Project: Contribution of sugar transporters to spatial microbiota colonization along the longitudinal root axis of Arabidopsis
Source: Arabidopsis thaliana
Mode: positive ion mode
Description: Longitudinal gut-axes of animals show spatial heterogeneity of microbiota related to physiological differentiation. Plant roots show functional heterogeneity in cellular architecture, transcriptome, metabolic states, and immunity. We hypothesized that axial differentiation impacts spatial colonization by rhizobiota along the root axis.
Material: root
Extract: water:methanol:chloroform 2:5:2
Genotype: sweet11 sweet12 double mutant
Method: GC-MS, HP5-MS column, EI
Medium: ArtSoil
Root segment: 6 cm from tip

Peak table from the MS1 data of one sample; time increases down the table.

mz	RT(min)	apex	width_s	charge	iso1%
330.9	10.89	2.1e3	2	1	27
294.9	10.89	2.0e3	2	-	-
296.9	10.89	2.0e3	2	1	25
322.9	10.89	1.7e3	1	-	-
312.9	10.89	1.6e3	2	-	-
325.0	10.90	1.2e4	2	-	-
383.0	10.90	9.7e3	2	1	38
249.0	10.90	4.7e3	2	-	-
271.1	10.90	6.9e3	1	1	28
310.9	10.90	1.8e3	2	-	-
253.0	10.90	2.8e3	7	-	-
70.0	10.92	2.6e3	3	-	-
98.0	10.92	2.2e3	2	-	-
134.0	10.92	1.2e4	3	-	-
71.1	10.92	5.3e3	3	-	-
161.0	10.92	1.6e3	2	-	-
129.0	10.92	6.4e3	2	-	-
135.0	10.92	6.0e3	2	1	19
85.1	10.92	4.0e3	3	-	-
132.0	10.92	3.7e3	2	-	-
204.0	10.92	3.7e3	2	-	-
115.0	10.92	3.7e3	2	-	-
99.0	10.92	3.4e3	2	-	-
61.0	10.92	3.2e3	2	-	-
291.1	10.92	1.8e3	2	-	-
143.0	10.93	1.4e4	2	1	17
319.1	10.93	1.4e4	2	1	31
72.1	10.93	1.2e4	2	-	-
305.1	10.93	9.3e3	2	-	-
203.0	10.93	5.6e3	2	-	-
116.0	10.93	5.6e3	2	-	-
163.0	10.93	4.3e3	2	-	-
151.0	10.93	2.9e3	2	1	15
105.0	10.93	2.8e3	2	-	-
260.0	10.93	2.8e3	2	1	28
350.1	10.93	1.9e3	2	-	-
155.0	10.93	1.8e3	4	-	-
84.0	10.94	2.2e3	4	-	-
243.0	10.97	1.8e3	2	-	-
99.1	10.99	5.1e3	3	-	-
